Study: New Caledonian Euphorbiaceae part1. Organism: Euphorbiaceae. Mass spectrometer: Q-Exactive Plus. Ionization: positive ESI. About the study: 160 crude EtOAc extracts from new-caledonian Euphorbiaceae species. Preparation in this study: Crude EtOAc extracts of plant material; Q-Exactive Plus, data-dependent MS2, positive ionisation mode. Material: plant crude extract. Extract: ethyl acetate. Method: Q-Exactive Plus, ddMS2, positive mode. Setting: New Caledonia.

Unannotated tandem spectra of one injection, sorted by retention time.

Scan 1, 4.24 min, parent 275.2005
Large at m/z 81.0703 91.0546 93.0702 95.0859 105.0701 107.0857 119.0856 133.1011 147.1167 275.2003.
Medium at m/z 67.0548 79.0547 121.1013 145.1010.

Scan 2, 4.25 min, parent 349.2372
Large at m/z 67.0547 79.0546 81.0704 91.0547 93.0702 95.0859 105.0701 107.0858 119.0856 133.1011 145.1011 147.1167 159.1167 217.1197.

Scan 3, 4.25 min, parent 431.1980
Large at m/z 220.0867 313.1445 431.1976.
Medium at m/z 237.1133.
Small at m/z 119.0600 195.0914 221.0901 238.1165 314.1480.

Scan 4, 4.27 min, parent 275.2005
Large at m/z 81.0703 91.0546 105.0701 119.0857 133.1012 147.1167 275.2003.
Medium at m/z 67.0548 93.0703 95.0858 107.0857 131.0855 145.1010 159.1169.

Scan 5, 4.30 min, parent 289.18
Large at m/z 289.1796.
Medium at m/z 57.0342 119.0857 135.0805 159.0804 271.1690.
Small at m/z 67.0549 79.0547 81.0703 91.0546 107.0495 107.0857 147.0803 233.1536.

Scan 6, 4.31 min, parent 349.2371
Large at m/z 67.0548 79.0547 81.0703 91.0546 93.0702 95.0858 105.0701 107.0857 119.0856 121.1013 131.0854 133.1012 145.1010 159.1164.

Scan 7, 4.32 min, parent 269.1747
Large at m/z 67.0548 81.0703 93.0702 107.0858.
Medium at m/z 57.0342 69.0705 79.0548 83.0860 95.0858 97.0651 121.1011 133.1012 149.1324 159.1165.

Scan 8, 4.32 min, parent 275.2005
Large at m/z 81.0704 91.0546 105.0701 119.0856 133.1011 147.1167 275.2003.
Medium at m/z 67.0548 79.0547 93.0702 95.0858 107.0857 131.0854 145.1010.

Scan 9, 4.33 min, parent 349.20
Large at m/z 67.0548 79.0547 81.0703 91.0547 93.0702 95.0857 105.0701 107.0858 119.0855 131.0852 133.1010 145.1010 147.1165 159.1167.

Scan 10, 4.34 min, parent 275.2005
Large at m/z 81.0703 91.0546 93.0702 105.0701 119.0856 133.1011 147.1167 275.2002.
Medium at m/z 55.0549 67.0548 79.0546 95.0858 107.0857 145.1011.

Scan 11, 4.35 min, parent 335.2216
Large at m/z 81.0703 95.0858 105.0702 107.0857 109.1015 119.0856 121.1011 133.1012 135.1169 147.1167 149.1326 275.2001 289.2163.
Medium at m/z 243.2105.

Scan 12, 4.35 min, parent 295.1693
Large at m/z 169.1010 183.1164 197.0961 197.1321 207.1171 209.0958 211.1119 225.1271 247.1124 267.1741 295.1682.
Medium at m/z 81.0704 107.0862 155.0849.

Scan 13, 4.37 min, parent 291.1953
Large at m/z 109.1013.
Medium at m/z 67.0548 69.0704 81.0703 93.0702 95.0858 97.1014 107.0857 119.0856 131.0854 135.0803 145.1010 147.0802 149.0962.

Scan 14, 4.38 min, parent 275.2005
Large at m/z 91.0546 105.0701 119.0856 133.1011 147.1167 275.2003.
Medium at m/z 67.0548 81.0703 93.0702 95.0858 107.0857 131.0855 145.1010 159.1165.

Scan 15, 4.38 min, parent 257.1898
Large at m/z 121.1012 199.1479 257.1897.
Medium at m/z 119.0856 131.0854 145.1010 157.1011 159.1164 171.1166 173.1322 183.1167 197.1324 213.1634 239.1791.

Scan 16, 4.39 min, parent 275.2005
Large at m/z 81.0703 91.0546 93.0702 95.0858 105.0701 107.0857 119.0856 121.1011 133.1011 147.1167 159.1167 173.1322 275.2002.
Medium at m/z 145.1011.

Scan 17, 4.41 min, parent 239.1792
Large at m/z 183.1167 197.1325 239.1791.
Medium at m/z 69.0703 95.0858 119.0858 133.1012 145.1012 157.1013 169.1010 171.1164 211.1480 224.1556.
Small at m/z 81.0701.

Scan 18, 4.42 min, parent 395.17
Large at m/z 98.0967 311.1167.
Medium at m/z 182.1536.
Small at m/z 99.1001 312.1187.

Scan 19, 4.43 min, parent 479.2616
Large at m/z 479.2596.
Medium at m/z 60.0450.
Small at m/z 81.0704 102.0549 409.1821.

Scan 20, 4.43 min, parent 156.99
Large at m/z 115.9642 125.0025.
Medium at m/z 74.9380 97.0078 106.9922 133.9745.
Small at m/z 53.9397 72.9377 78.9974 92.9485 110.0714 113.9638 114.9659 126.9554.

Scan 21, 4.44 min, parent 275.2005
Large at m/z 91.0545 105.0700 119.0855 133.1011 147.1166 275.2002.
Medium at m/z 81.0703 93.0702 95.0858 107.0857 131.0854 145.1010 159.1165 173.1324.

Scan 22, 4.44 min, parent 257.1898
Large at m/z 121.1012 145.1010 157.1007 159.1168 173.1328 199.1478 257.1898.
Medium at m/z 95.0856 109.1013 131.0854 143.0854 171.1163 183.1168 197.1322.

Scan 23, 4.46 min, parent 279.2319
Large at m/z 81.0703 93.0702 95.0858 107.0857 109.1013 119.0855 121.1013 135.1167 149.0233 175.1481.
Medium at m/z 67.0548 71.0498 133.1008 147.1170.

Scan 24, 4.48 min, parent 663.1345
Large at m/z 193.0494.
Medium at m/z 178.0259 221.0442 395.0397.
Small at m/z 161.0232 165.0541 191.0340 194.0527 206.0572 207.0650 235.0594 396.0456 410.0618 411.0696.

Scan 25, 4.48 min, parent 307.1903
Large at m/z 83.0496 111.0442.
Medium at m/z 55.0549 57.0341 64.0511 67.0548 81.0702 93.0702 95.0858 107.0492 119.0855 147.0804.
Small at m/z 105.0699 107.0858.

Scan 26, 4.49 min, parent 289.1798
Large at m/z 57.0342 67.0548 81.0704 83.0495 91.0546 93.0702 99.0443 105.0701 107.0494 111.0443 119.0856 131.0854 147.0803 289.1795.

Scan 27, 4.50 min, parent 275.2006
Large at m/z 91.0546 105.0701 119.0856 133.1011 147.1167 275.2003.
Medium at m/z 67.0548 81.0703 93.0702 95.0859 107.0857 145.1010 159.1166 161.1321.

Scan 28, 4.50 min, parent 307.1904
Large at m/z 83.0496 111.0443.
Medium at m/z 55.0549 57.0342 67.0548 79.0547 81.0704 91.0546 93.0702 105.0702 107.0494 107.0857 119.0857 147.0802.

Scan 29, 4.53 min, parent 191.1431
Large at m/z 133.1012.
Medium at m/z 105.0702 107.0858 121.1015 131.0857 135.0805 147.1172 149.1325 173.1325 191.1431.
Small at m/z 69.0704 93.0703 145.1013 149.0961.

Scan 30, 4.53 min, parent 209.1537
Large at m/z 95.0860 107.0858 109.0651 109.1015 133.1012 151.1117 173.1324.
Medium at m/z 81.0704 85.0653 93.0703 117.9599 149.1326 203.9384 209.1531.

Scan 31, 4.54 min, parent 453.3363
Large at m/z 81.0703 95.0859 107.0857 109.1015 119.0855 121.1013 133.1014 145.1011 147.1167 159.1170 161.1326 187.1484 189.1637 201.1639.

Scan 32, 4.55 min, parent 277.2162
Large at m/z 67.0548 79.0547 81.0703 93.0702 95.0858 107.0857 121.1012 135.1167.
Medium at m/z 55.0549 69.0704 109.1013 133.1011 149.1323 277.2159.

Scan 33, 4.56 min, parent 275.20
Large at m/z 105.0701 119.0857 133.1012 147.1167 275.2004.
Medium at m/z 55.0549 67.0549 81.0704 91.0546 93.0703 95.0859 107.0858 145.1011 159.1167.

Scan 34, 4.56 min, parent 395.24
Large at m/z 98.0968 311.1172.
Medium at m/z 182.1537 395.2399.
Small at m/z 99.1001 114.0915 195.0990 221.1146 312.1194 335.2190.

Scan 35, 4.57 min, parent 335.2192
Large at m/z 335.2181.
Small at m/z 67.0549 72.9553 79.0548 81.0704 82.9060 93.0702 95.0857 101.8981 105.0704 107.0855 163.2128 292.2272.

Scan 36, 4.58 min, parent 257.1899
Large at m/z 121.1013 131.0855 145.1011 159.1168 171.1166 257.1896.
Medium at m/z 129.0699 143.0854 157.1010 173.1323 183.1167 197.1324 199.1483 239.1794.

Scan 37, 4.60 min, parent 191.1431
Large at m/z 107.0857 121.1011 123.0805 131.0856 133.1010 135.0802 173.1325 191.1428.
Medium at m/z 71.0497 93.0702 105.0699 109.1013 147.1165 149.1326.

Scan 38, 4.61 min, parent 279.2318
Large at m/z 69.0704 81.0704 95.0858 107.0857 121.1012 149.0230.
Medium at m/z 67.0547 93.0701 105.0701 109.1011 111.1170 123.1171 135.1163 147.1168.

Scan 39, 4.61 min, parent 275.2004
Large at m/z 91.0546 105.0701 119.0856 133.1011 147.1166 275.2002.
Medium at m/z 55.0549 67.0548 81.0703 93.0701 95.0858 107.0857 131.0855 145.1011.

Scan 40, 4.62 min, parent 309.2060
Large at m/z 113.0598.
Medium at m/z 57.0342 67.0548 81.0703 85.0651 93.0702 95.0495 95.0861 107.0856 109.0650 135.0802.
Small at m/z 55.0549 79.0547 133.1014.

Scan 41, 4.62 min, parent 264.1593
Large at m/z 123.0441 166.0497.
Medium at m/z 57.0705 95.0494 111.0443 149.0231 264.1592.
Small at m/z 81.0703 93.0338 93.0701 95.0859 109.1014 124.0476 167.0533.

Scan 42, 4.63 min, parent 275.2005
Large at m/z 81.0703 91.0546 93.0702 105.0701 119.0856 133.1012 147.1167 275.2003.
Medium at m/z 67.0548 95.0859 107.0857 131.0855 145.1010 159.1167.

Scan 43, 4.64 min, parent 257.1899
Large at m/z 131.0855 145.1011 159.1167 185.1324 257.1897.
Medium at m/z 117.0700 129.0699 143.0854 157.1011 171.1167 173.1326 183.1167 197.1325 239.1791.

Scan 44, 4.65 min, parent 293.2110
Large at m/z 81.0704 119.0857.
Medium at m/z 67.0549 69.0704 93.0703 95.0860 105.0701 107.0859 109.0650 109.1015 121.1013 133.1013 147.1169 275.2004.

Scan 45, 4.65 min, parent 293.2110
Large at m/z 81.0704 95.0859.
Medium at m/z 67.0548 69.0705 79.0547 91.0546 93.0703 105.0702 107.0858 109.0651 109.1014 119.0857 121.1013 133.1012.

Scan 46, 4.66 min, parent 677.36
Large at m/z 174.9898 185.0108 189.0054 199.0264 203.0213 270.0756.
Medium at m/z 154.9999 169.0155 173.0107 239.0577 242.0803 267.0682 268.0709 269.0678.

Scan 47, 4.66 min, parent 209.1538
Large at m/z 81.0704 95.0860.
Medium at m/z 67.0549 93.0704 107.0858 109.1016 117.9597 121.1013 131.0856 149.1327 163.1481 173.1322 203.9385 209.1535.

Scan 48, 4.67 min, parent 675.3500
Large at m/z 267.0677.
Medium at m/z 229.0520 285.0796 347.1297.
Small at m/z 237.0569 245.0476 249.0570 255.0679 265.0516 268.0712 271.0642 281.0820 283.0628 287.0736.

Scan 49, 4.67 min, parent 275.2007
Large at m/z 81.0704 91.0546 105.0702 119.0857 133.1012 147.1167 275.2005.
Medium at m/z 67.0548 79.0547 93.0703 95.0860 107.0857 145.1011 159.1166.

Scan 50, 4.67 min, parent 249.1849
Large at m/z 79.0547 93.0703 107.0859 121.1013 135.1170.
Medium at m/z 67.0548 69.0706 81.0704 91.0545 95.0860 105.0703 119.0857 133.1014 147.1169.

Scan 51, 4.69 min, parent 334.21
Large at m/z 334.2056.
Medium at m/z 67.0547 79.0547 81.0703 93.0704 95.0857 107.0856 109.1011 121.1011 133.1010 235.1299 292.2279.
Small at m/z 91.0546 119.0860.

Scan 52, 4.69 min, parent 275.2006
Large at m/z 81.0703 91.0546 105.0701 119.0857 133.1012 147.1167 275.2003.
Medium at m/z 67.0548 93.0702 95.0859 107.0858 121.1012 131.0855 145.1011.

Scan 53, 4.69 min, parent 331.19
Large at m/z 69.0340 69.0705 81.0703 93.0703 95.0860 107.0858 109.1014 119.0857 121.1012 123.1170 125.0597 133.1012 137.0233 151.0752.

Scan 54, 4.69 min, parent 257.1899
Large at m/z 121.1013 131.0855 145.1011 157.1011 159.1167 171.1167 173.1324 183.1168 239.1791 257.1896.
Medium at m/z 67.0549 143.0855 197.1325 199.1481.

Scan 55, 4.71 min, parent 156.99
Large at m/z 115.9642.
Medium at m/z 74.9380 92.9484 97.0079 106.9921 125.0025 133.9745.
Small at m/z 53.9398 72.9377 78.9975 110.0714 113.9638 114.9654 126.9553.

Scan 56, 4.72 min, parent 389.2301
Large at m/z 389.2299.
Small at m/z 51.0720 74.0722 81.0702 93.0700 102.1094 255.0886 267.0908 269.1057 349.1677.

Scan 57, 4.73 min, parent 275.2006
Large at m/z 105.0702 119.0857 133.1013 147.1168 275.2006.
Medium at m/z 67.0549 79.0547 81.0704 91.0546 93.0702 95.0859 107.0857 131.0855 145.1011.

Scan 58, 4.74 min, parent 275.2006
Large at m/z 81.0704 91.0546 105.0701 119.0856 133.1012 147.1167 275.2004.
Medium at m/z 55.0549 67.0548 79.0547 93.0702 95.0858 107.0858 145.1011.

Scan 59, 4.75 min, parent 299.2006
Large at m/z 67.0549 95.0494 109.0650 203.1428 299.2003.
Medium at m/z 81.0704 93.0704 95.0859 107.0860 119.0856 133.1012 135.0804 161.0960 189.1267.

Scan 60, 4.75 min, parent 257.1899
Large at m/z 95.0860 121.1013 131.0854 145.1012 157.1009 159.1169 240.0961 257.1896.
Medium at m/z 67.0546 171.1162 173.1318 183.1174 215.1790 239.1789.

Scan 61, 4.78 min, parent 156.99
Large at m/z 115.9642.
Medium at m/z 74.9380 106.9921 125.0025 133.9745.
Small at m/z 72.9376 78.9974 92.9484 97.0079 110.0715 113.9637 114.9647 116.9727 126.9553.

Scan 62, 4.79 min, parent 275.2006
Large at m/z 91.0546 105.0700 119.0856 133.1010 147.1166 275.2001.
Medium at m/z 67.0547 69.0704 81.0703 93.0701 95.0858 107.0857 131.0855 145.1010.

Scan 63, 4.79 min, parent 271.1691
Large at m/z 109.0649 113.9637 135.0804 159.0800 171.1164 195.1167 211.1475 213.1271 271.1682.
Medium at m/z 93.0701 107.0857 143.0852 145.1009 169.1007.

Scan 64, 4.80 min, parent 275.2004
Large at m/z 81.0703 91.0546 93.0702 105.0702 119.0856 133.1011 147.1168 275.2005.
Medium at m/z 67.0548 79.0547 95.0859 107.0857 121.1012 145.1009.

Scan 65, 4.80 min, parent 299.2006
Large at m/z 67.0548 69.0705 81.0703 93.0702 95.0495 95.0858 107.0856 109.0650 119.0856 123.1166 147.0802 157.1014 189.1277 299.2003.

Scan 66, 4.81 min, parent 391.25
Large at m/z 149.0232.
Medium at m/z 57.0706 71.0861.
Small at m/z 391.2464.

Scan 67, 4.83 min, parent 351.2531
Large at m/z 81.0703 93.0702 95.0859 105.0700 107.0857 119.0856 121.1012 133.1011 135.1167 137.0596 147.1166 149.1323 161.1323 259.2054.

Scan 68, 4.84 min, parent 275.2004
Large at m/z 91.0546 105.0701 119.0856 133.1011 147.1167 275.2003.
Medium at m/z 67.0548 81.0703 93.0701 95.0858 107.0856 131.0855 145.1011 159.1166.

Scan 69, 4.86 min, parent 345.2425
Large at m/z 93.0703 95.0860 105.0701 107.0858 109.1014 119.0856 121.1014 133.1012 145.1010 147.1166 159.1166 173.1325 267.2107 285.2211.

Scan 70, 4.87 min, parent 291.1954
Large at m/z 291.1952.
Medium at m/z 67.0549 79.0546 81.0704 93.0704 95.0493 95.0859 107.0491 107.0857 119.0859 131.0858 135.0805 147.0804 273.1845.

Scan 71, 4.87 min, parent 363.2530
Large at m/z 55.0549 83.0860 95.0860 109.1014 131.0854 133.1009 145.1013 159.1168 173.1325 267.2110 285.2222.
Medium at m/z 81.0704 127.1119 197.1325.

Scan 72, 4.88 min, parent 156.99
Large at m/z 115.9642.
Medium at m/z 74.9381 92.9484 106.9922 125.0026 133.9746.
Small at m/z 53.9398 72.9377 78.9975 97.0079 110.0716 113.9638 114.9658 126.9558.

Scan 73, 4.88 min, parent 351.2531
Large at m/z 79.0547 81.0703 93.0702 95.0858 105.0701 107.0858 119.0856 121.1012 133.1011 135.1167 147.1167 149.1323 161.1323 259.2054.

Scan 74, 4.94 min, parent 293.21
Large at m/z 67.0552 81.0708 83.0864 93.0708 95.0500 95.0864 105.0707 107.0865 109.0657 119.0864 121.1020 133.1021 149.0975 275.2024.

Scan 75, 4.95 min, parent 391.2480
Large at m/z 149.0242 391.2477.
Medium at m/z 57.0709 71.0866.
Small at m/z 138.0465 216.2271 260.2314 353.2519 376.9900.

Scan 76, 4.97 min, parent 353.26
Large at m/z 79.0553 81.0710 93.0710 105.0709 107.0866 119.0866 121.1022 133.1022 134.1055 135.1178 147.1179 148.1212 162.1369 260.2108.

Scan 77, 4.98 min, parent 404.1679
Large at m/z 329.1217 331.1380.
Medium at m/z 55.9355 72.9382 90.9487 165.9726 179.9884 281.1006 301.0900 315.1065 330.1301.
Small at m/z 91.0554 214.0455 241.0533.

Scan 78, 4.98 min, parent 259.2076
Large at m/z 105.0710 119.0866 133.1023 147.1180 161.1338 259.2077.
Medium at m/z 67.0554 81.0710 91.0553 93.0710 95.0867 145.1024 159.1181 241.1969.

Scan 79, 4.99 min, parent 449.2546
Large at m/z 449.2509.
Medium at m/z 66.0041 95.0863 333.2047.
Small at m/z 67.0553 69.0347 69.0711 79.0552 81.0709 91.0555 142.0990 287.0561 351.1826 389.2308.

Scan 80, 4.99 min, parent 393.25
Large at m/z 149.0245 150.0280 393.2557.
Medium at m/z 57.0711 79.0552 93.0714 107.0869 121.1026 322.1721.
Small at m/z 94.0257 109.1023 173.1349 260.9420 337.1985.

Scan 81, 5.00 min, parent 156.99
Large at m/z 115.9650.
Medium at m/z 74.9386 92.9491 106.9929 125.0034 133.9755.
Small at m/z 72.9382 78.9980 97.0086 110.0723 113.9647 126.9562.

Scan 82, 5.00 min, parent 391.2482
Large at m/z 149.0242 391.2486.
Small at m/z 55.9140 57.0709 150.0278 321.1697 387.3455.

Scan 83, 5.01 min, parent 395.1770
Large at m/z 98.0973 311.1189.
Medium at m/z 182.1549.
Small at m/z 81.0708 197.2031 312.1213 377.3536.

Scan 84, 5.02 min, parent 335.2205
Large at m/z 335.2196.
Medium at m/z 93.0707 95.0861 105.0703.
Small at m/z 69.0704 81.0704 107.0861 107.9070 109.0654 109.1013 119.0856 121.1015 261.1087 291.3472.

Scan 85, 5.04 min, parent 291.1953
Large at m/z 291.1951.
Medium at m/z 81.0704 119.0856.
Small at m/z 55.0549 67.0548 91.0546 93.0702 97.1015 105.0700 107.0858 125.0961 131.0856 145.1010 147.0804.

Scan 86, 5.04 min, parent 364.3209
Large at m/z 91.0546 256.2632.
Medium at m/z 242.2475 272.2581 364.3205.
Small at m/z 57.0705 86.0604 88.0761 92.0579 102.0916 118.0863 254.2479 257.2667.

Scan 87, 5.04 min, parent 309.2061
Large at m/z 64.0469 81.0703 93.0703 97.1015 119.0855 121.1016 291.1954.
Medium at m/z 67.0546 69.0704 79.0547 95.0858 107.0859 125.0962 133.1012.

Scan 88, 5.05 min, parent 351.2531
Large at m/z 81.0703 93.0703 95.0859 105.0701 107.0858 119.0857 121.1012 133.1012 135.1167 145.1010 147.1167 161.1322 259.2056.
Medium at m/z 79.0547.

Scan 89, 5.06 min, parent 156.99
Large at m/z 115.9642.
Medium at m/z 74.9381 92.9485 106.9922 125.0026 133.9746.
Small at m/z 72.9378 78.9975 97.0080 110.0715 116.9728 126.9555.

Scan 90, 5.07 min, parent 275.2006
Large at m/z 91.0545 105.0701 119.0856 133.1011 147.1166 275.2001.
Medium at m/z 79.0547 81.0703 93.0702 95.0858 107.0858 145.1012 159.1165 161.1324.

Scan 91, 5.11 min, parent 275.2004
Large at m/z 81.0703 93.0702 95.0858 105.0701 107.0857 119.0856 121.1012 133.1011 147.1166 275.2002.
Medium at m/z 67.0548 91.0545 131.0854 145.1010.
